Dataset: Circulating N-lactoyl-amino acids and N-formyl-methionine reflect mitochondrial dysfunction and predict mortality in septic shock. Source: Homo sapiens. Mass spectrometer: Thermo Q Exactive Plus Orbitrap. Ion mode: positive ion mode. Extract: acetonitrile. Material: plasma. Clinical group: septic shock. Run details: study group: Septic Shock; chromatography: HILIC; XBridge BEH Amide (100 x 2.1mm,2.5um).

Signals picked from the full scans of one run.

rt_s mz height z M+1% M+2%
272 279.031 9.7e4 - - -
272 182.102 9.3e4 - - -
272 430.160 8.1e4 - - -
272 170.117 7.7e4 - - -
272 112.076 6.2e4 - - -
274 194.022 6.5e5 - - -
274 148.043 6.0e5 - - -
274 246.095 5.3e5 - - -
274 175.071 4.9e5 - - -
274 102.037 4.1e5 1 10 -
274 157.061 3.6e5 - - -
274 85.028 3.1e5 - - -
274 151.058 3.1e5 - - -
274 87.026 3.1e5 - - -
274 217.118 2.8e5 - - -
274 200.128 2.5e5 - - -
274 350.120 2.3e5 - - -
274 243.139 1.7e5 - - -
274 331.143 1.6e5 - - -
274 151.055 1.1e5 - - -
274 220.151 1.1e5 - - -
274 134.031 1.1e5 - - -
274 189.123 1.0e5 - - -
274 146.027 9.3e4 - - -
274 416.147 9.2e4 - - -
274 72.044 9.1e4 - - -
274 159.065 7.0e4 - - -
275 261.217 1.8e5 - - -
276 418.024 1.0e6 1 18 -
276 519.088 5.5e5 - - -
276 141.066 4.3e5 - - -
276 390.009 3.8e5 1 14 -
276 520.217 2.6e5 1 22 -
276 433.999 2.2e5 - - -
276 139.032 1.3e5 - - -
276 562.073 1.1e5 - - -
277 125.004 5.8e5 - - -
277 898.149 5.4e5 1 40 -
277 156.022 3.3e5 - - -
277 503.615 3.3e5 1 25 -
277 352.053 2.0e5 - - -
277 368.048 2.0e5 - - -
277 85.088 1.7e5 - - -
277 140.016 1.3e5 - - -
277 182.025 1.2e5 - - -
277 140.999 1.2e5 - - -
277 112.021 1.2e5 - - -
277 335.217 1.1e5 - - -
277 198.525 1.1e5 - - -
277 219.075 1.1e5 - - -
277 983.571 9.6e4 - - -
277 128.107 9.4e4 - - -
277 211.028 9.3e4 - - -
277 344.206 7.8e4 - - -
277 81.053 6.2e4 - - -
278 961.256 9.2e5 1 67 37
278 743.176 8.1e5 2 64 -
278 224.115 7.9e5 - - -
278 732.184 5.8e5 2 58 -
278 258.024 5.7e5 - - -
278 126.012 5.1e5 - - -
278 84.081 4.7e5 - - -
278 983.239 4.3e5 1 53 31
278 167.027 4.1e5 - - -
278 324.058 4.0e5 - - -
278 338.236 3.6e5 - - -
278 227.005 3.4e5 - - -
278 876.167 3.4e5 - - -
278 184.528 3.4e5 - - -
278 491.114 3.1e5 - - -
278 243.065 2.9e5 - - -
278 972.748 2.7e5 - - -
278 183.033 2.2e5 - - -
278 120.281 1.7e5 - - -
278 832.175 1.6e5 - - -
278 239.091 1.4e5 - - -
278 485.123 1.4e5 - - -
278 772.155 1.4e5 2 83 -
278 463.121 1.3e5 - - -
278 700.630 1.2e5 - - -
278 751.663 1.0e5 - - -
278 277.045 9.4e4 - - -
278 481.483 8.2e4 - - -
278 279.159 8.1e4 - - -
280 283.162 8.1e5 - - -
280 156.042 6.8e5 - - -
280 502.191 6.3e5 1 23 -
280 273.121 4.2e5 - - -
280 287.196 4.1e5 - - -
280 328.139 3.9e5 1 20 -
280 418.170 3.9e5 - - -
280 236.162 3.8e5 - - -
280 144.107 2.3e5 - - -
280 271.163 2.2e5 - - -
280 275.196 2.1e5 - - -
280 334.159 2.0e5 - - -
280 281.700 1.3e5 - - -
280 241.584 1.2e5 - - -
280 156.011 1.2e5 - - -
280 463.805 8.1e4 - - -
280 82.052 6.7e4 - - -
280 195.088 6.0e4 - - -
281 166.083 4.0e5 - - -
281 281.198 1.6e5 - - -
281 145.099 1.4e5 - - -
281 920.129 1.0e5 - - -
281 201.044 6.4e4 - - -
282 118.129 4.3e5 - - -
282 532.093 2.2e5 1 42 -
282 310.149 1.4e5 - - -
282 563.069 1.4e5 - - -
283 190.107 1.1e6 - - -
283 202.155 8.3e5 1 9 -
283 129.102 5.8e5 - - -
283 561.073 3.7e5 - - -
283 440.006 3.1e5 - - -
283 118.045 2.9e5 - - -
283 211.071 2.0e5 - - -
283 536.212 8.6e4 - - -
283 189.069 7.9e4 - - -
284 98.096 7.5e5 - - -
284 178.086 4.6e5 - - -
284 708.135 4.3e5 - - -
284 177.134 3.4e5 - - -
284 162.112 2.3e5 - - -
284 605.623 2.1e5 2 79 -
284 418.067 1.7e5 - - -
284 356.141 9.2e4 - - -
284 307.201 7.5e4 - - -
286 94.065 7.1e5 1 8 -
286 433.031 1.6e5 - - -
286 420.065 9.4e4 - - -
286 251.196 6.2e4 - - -
287 411.049 1.1e6 1 11 -
287 244.079 6.3e5 1 13 -
287 226.045 5.0e5 1 10 -
287 105.104 4.9e5 - - -
287 228.010 3.2e5 - - -
287 258.108 3.0e5 - - -
287 126.066 2.8e5 - - -
287 172.083 1.7e5 - - -
287 427.023 1.5e5 - - -
287 148.114 1.5e5 - - -
287 109.065 6.5e4 - - -
287 209.092 6.0e4 - - -
288 148.097 9.9e5 - - -
288 128.071 9.1e5 1 6 -
288 134.118 7.0e5 1 7 -
288 95.049 7.0e5 - - -
288 286.128 6.8e5 1 13 -
288 201.160 5.0e5 - - -
288 118.065 4.9e5 - - -
288 111.044 4.7e5 - - -
288 204.063 3.3e5 - - -
288 121.065 3.1e5 - - -
288 183.078 2.7e5 - - -
288 116.107 2.1e5 - - -
288 307.026 2.1e5 - - -
288 107.049 2.0e5 - - -
288 349.073 1.5e5 - - -
288 448.136 1.5e5 - - -
288 137.060 1.1e5 - - -
288 134.060 1.0e5 - - -
288 190.026 9.7e4 - - -
288 327.155 9.5e4 - - -
288 132.044 8.8e4 - - -
288 767.348 7.2e4 - - -
288 77.038 6.5e4 - - -
288 115.087 6.1e4 - - -
289 241.079 8.1e5 1 10 -
289 534.138 3.6e5 - - -
289 219.097 2.8e5 - - -
289 408.073 2.1e5 - - -
289 299.153 1.7e5 - - -
289 348.068 1.6e5 - - -
289 318.191 1.1e5 - - -
289 281.029 7.6e4 - - -
289 259.049 6.5e4 - - -
290 391.101 8.9e5 1 11 -
290 196.108 7.1e5 - - -
290 160.037 4.3e5 - - -
290 268.090 2.8e5 - - -
290 407.075 2.5e5 - - -
290 390.105 2.3e5 - - -
290 242.113 2.1e5 - - -
290 139.052 1.8e5 - - -
290 320.197 1.7e5 - - -
290 213.084 1.5e5 1 22 -
290 257.053 1.3e5 - - -
290 144.009 1.1e5 - - -
290 528.129 1.1e5 - - -
290 406.079 8.3e4 - - -
290 223.966 7.4e4 - - -
290 312.126 6.9e4 - - -
290 266.121 6.3e4 - - -
290 219.084 6.1e4 - - -
291 119.016 1.2e6 1 5 7
291 110.060 1.1e6 1 7 -
291 180.088 9.5e5 1 8 -
291 175.071 9.2e5 - - -
